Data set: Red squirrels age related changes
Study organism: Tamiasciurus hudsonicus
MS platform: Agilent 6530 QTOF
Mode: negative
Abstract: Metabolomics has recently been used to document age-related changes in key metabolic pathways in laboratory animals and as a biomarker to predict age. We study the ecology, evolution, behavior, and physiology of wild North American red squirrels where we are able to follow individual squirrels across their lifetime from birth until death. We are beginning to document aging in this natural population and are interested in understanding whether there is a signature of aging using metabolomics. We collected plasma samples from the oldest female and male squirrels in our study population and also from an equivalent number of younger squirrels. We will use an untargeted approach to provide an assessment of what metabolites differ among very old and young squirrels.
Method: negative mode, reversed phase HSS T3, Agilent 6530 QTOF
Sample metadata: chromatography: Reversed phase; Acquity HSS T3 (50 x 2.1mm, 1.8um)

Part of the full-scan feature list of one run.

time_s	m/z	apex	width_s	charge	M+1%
257	503.263	4.8e3	5	1	39
258	276.001	2.7e3	9	1	16
258	164.928	1.5e3	15	-	-
258	180.973	1.6e3	44	-	-
260	275.999	3.2e3	10	-	-
260	215.030	1.5e3	10	-	-
261	367.038	2.8e3	6	1	23
261	190.927	1.4e3	27	-	-
262	331.060	2.2e3	7	1	14
262	164.931	1.5e3	7	-	-
264	214.034	1.4e3	11	-	-
265	257.818	2.3e3	4	-	-
266	259.130	3.5e3	5	1	15
266	259.013	2.7e3	10	-	-
267	187.014	8.1e3	10	1	7
267	289.897	2.0e3	9	-	-
267	349.088	1.6e3	8	1	29
267	254.928	2.9e3	9	1	13
267	158.082	2.1e3	12	-	-
268	281.101	1.1e4	7	1	15
268	164.836	2.4e3	22	-	-
268	291.895	2.3e3	7	-	-
268	343.070	1.7e3	7	-	-
268	85.067	1.6e3	8	-	-
269	145.043	2.2e3	6	-	-
269	275.106	1.5e3	4	-	-
270	622.777	5.3e3	5	2	61
270	633.772	1.5e3	5	2	64
270	265.030	2.2e3	10	-	-
270	633.765	1.5e3	7	2	64
270	256.932	1.5e3	3	-	-
272	469.206	3.0e3	8	1	28
274	153.019	7.3e3	9	-	-
276	205.840	2.2e3	16	-	-
276	207.836	1.6e3	47	-	-
283	259.130	1.1e4	11	1	14
283	281.111	1.4e3	10	-	-
284	164.929	1.6e3	10	-	-
285	740.276	4.8e3	4	1	38
288	664.389	2.0e3	4	-	-
290	162.839	7.5e3	18	-	-
290	164.836	2.4e3	19	-	-
290	254.926	2.0e3	4	-	-
290	560.747	1.7e3	5	2	54
291	524.770	9.4e3	4	2	47
291	187.014	6.0e3	10	1	10
291	542.758	5.3e3	4	2	60
291	265.030	1.8e3	12	-	-
292	330.096	4.8e3	8	-	-
292	339.051	1.9e3	11	-	-
292	198.046	1.5e3	10	-	-
292	343.069	1.5e3	9	-	-
293	317.064	8.4e3	8	1	18
293	259.013	2.4e3	12	-	-
293	85.067	1.6e3	8	-	-
294	289.894	4.5e3	7	-	-
294	366.060	3.0e3	8	-	-
294	197.807	2.4e3	8	-	-
294	291.891	3.5e3	9	-	-
295	236.009	1.9e3	9	-	-
295	246.038	3.7e3	8	-	-
295	338.892	2.3e3	7	-	-
295	308.113	2.0e3	8	-	-
296	255.822	4.5e3	14	-	-
296	214.028	2.2e3	9	-	-
296	195.810	2.1e3	8	-	-
296	257.819	4.6e3	12	1	10
296	340.890	2.0e3	6	-	-
298	353.028	7.9e3	9	1	19
298	325.861	4.7e3	8	1	11
298	822.460	1.6e3	4	1	55
299	222.978	3.4e3	11	-	-
299	254.990	1.9e3	8	-	-
299	233.007	4.8e3	11	1	11
299	565.256	1.8e3	4	1	28
301	160.842	8.2e3	17	-	-
302	755.417	4.8e3	4	1	38
302	581.273	2.5e3	4	1	36
303	713.395	4.3e3	4	1	38
303	287.022	1.8e3	8	-	-
305	161.045	1.7e3	22	-	-
306	180.973	1.6e3	32	-	-
306	209.068	2.4e3	6	-	-
308	203.002	8.5e3	6	1	11
309	164.929	1.7e3	23	-	-
310	293.114	2.8e3	11	1	31
312	390.059	5.0e3	4	1	26
314	102.956	1.5e3	25	-	-
314	187.007	4.2e3	5	-	-
316	257.072	1.5e3	4	-	-
317	230.013	8.0e3	7	1	13
317	255.822	2.6e3	14	-	-
317	205.839	1.7e3	26	-	-
318	207.836	1.6e3	24	-	-
320	145.062	1.7e3	6	-	-
320	331.091	6.6e3	7	1	20
320	299.080	2.2e3	7	1	26
320	190.928	1.4e3	32	-	-
321	522.281	5.3e3	4	1	28
321	321.062	3.7e3	7	-	-
321	554.292	2.3e3	5	1	35
321	261.103	4.1e3	6	1	19
322	291.082	1.5e3	5	-	-
326	222.015	1.9e3	6	-	-
327	194.996	1.0e4	6	1	9
327	297.064	9.2e3	5	1	18
327	262.910	3.9e3	6	-	-
327	266.995	3.1e3	6	-	-
327	261.903	2.7e3	10	-	-
327	264.907	2.4e3	7	-	-
327	273.011	2.3e3	7	-	-
328	359.035	2.0e3	4	-	-
328	263.901	1.8e3	10	-	-
330	347.034	3.9e3	4	1	17
331	244.966	6.4e3	17	-	-
331	164.836	3.7e3	10	-	-
332	257.820	8.0e3	5	-	-
332	189.127	2.0e3	5	-	-
333	255.822	8.0e3	5	-	-
333	197.808	6.2e3	4	-	-
333	195.811	4.7e3	4	-	-
333	199.805	2.7e3	3	-	-
333	259.816	2.5e3	5	-	-
333	464.990	2.0e3	4	-	-
333	246.963	2.6e3	15	-	-
333	322.982	2.1e3	14	1	19
333	606.999	1.7e3	4	1	33
334	160.842	1.1e4	14	1	4
334	316.965	2.7e3	9	-	-
335	207.836	2.0e3	25	-	-
337	205.839	2.3e3	25	-	-
339	131.071	9.3e3	6	1	7
339	826.454	6.2e3	4	1	37
346	943.558	2.3e3	4	1	57
348	151.039	1.7e3	6	-	-
348	894.445	7.8e3	4	1	47
350	670.389	1.9e3	4	1	35
354	161.046	1.6e3	39	-	-
357	913.406	1.5e3	4	2	83
358	558.730	7.0e3	7	2	66
358	913.905	1.5e3	5	2	63
358	569.719	1.8e3	7	2	66
359	164.928	1.7e3	22	-	-
360	599.315	2.9e3	4	1	34
360	375.130	1.5e3	5	-	-
366	241.119	4.2e3	6	1	17
366	747.884	7.1e3	4	2	75
367	765.871	2.3e3	4	2	74
368	245.049	3.0e3	6	-	-
368	151.039	1.5e3	11	-	-
369	164.928	1.7e3	34	-	-
369	669.303	1.7e3	4	1	30
370	753.394	4.7e3	8	1	51
374	748.323	2.0e3	4	2	65
375	470.262	1.7e3	4	1	34
376	557.295	2.3e3	4	1	22
378	199.058	1.7e3	8	-	-
378	182.989	1.6e3	11	-	-
378	215.004	6.4e3	7	-	-
379	261.124	1.5e3	5	-	-
381	827.369	5.5e3	4	1	57
381	849.350	1.7e3	4	1	47
382	194.046	7.6e3	6	1	14
385	241.119	2.2e3	8	-	-
387	432.982	1.7e3	5	-	-
389	576.277	6.3e3	4	1	27
389	397.105	4.9e3	5	1	25
390	566.247	4.9e3	4	1	30
390	429.114	1.9e3	2	1	31
392	131.071	9.2e3	8	1	8
392	242.944	1.7e3	121	-	-
395	215.020	1.7e3	6	-	-
396	835.355	2.4e3	4	2	93
399	164.836	2.0e3	14	-	-
399	162.839	5.5e3	14	-	-
399	937.408	3.3e3	5	2	103
400	724.317	4.0e3	4	1	38
400	734.346	3.5e3	4	1	42
400	688.336	2.3e3	4	1	28
401	670.354	2.0e3	5	-	-
402	755.385	4.8e3	7	-	-
403	383.110	1.5e3	7	-	-
404	762.320	4.1e3	4	1	42
404	403.093	2.3e3	7	-	-
404	471.010	1.6e3	7	1	33
404	381.111	5.3e3	7	1	22
405	283.133	4.8e3	7	-	-
405	413.122	3.8e3	7	-	-
406	279.148	2.4e3	4	-	-
406	311.158	2.0e3	5	-	-
407	226.018	1.0e4	6	1	15
409	241.119	4.9e3	6	1	18
409	205.841	1.6e3	6	-	-
410	283.084	3.6e3	7	-	-
412	131.071	2.9e3	8	-	-
413	729.390	5.0e3	4	1	42
413	794.357	2.6e3	4	2	95
418	172.097	1.5e3	6	-	-
419	174.056	1.5e3	7	-	-
426	383.230	2.9e3	4	1	22
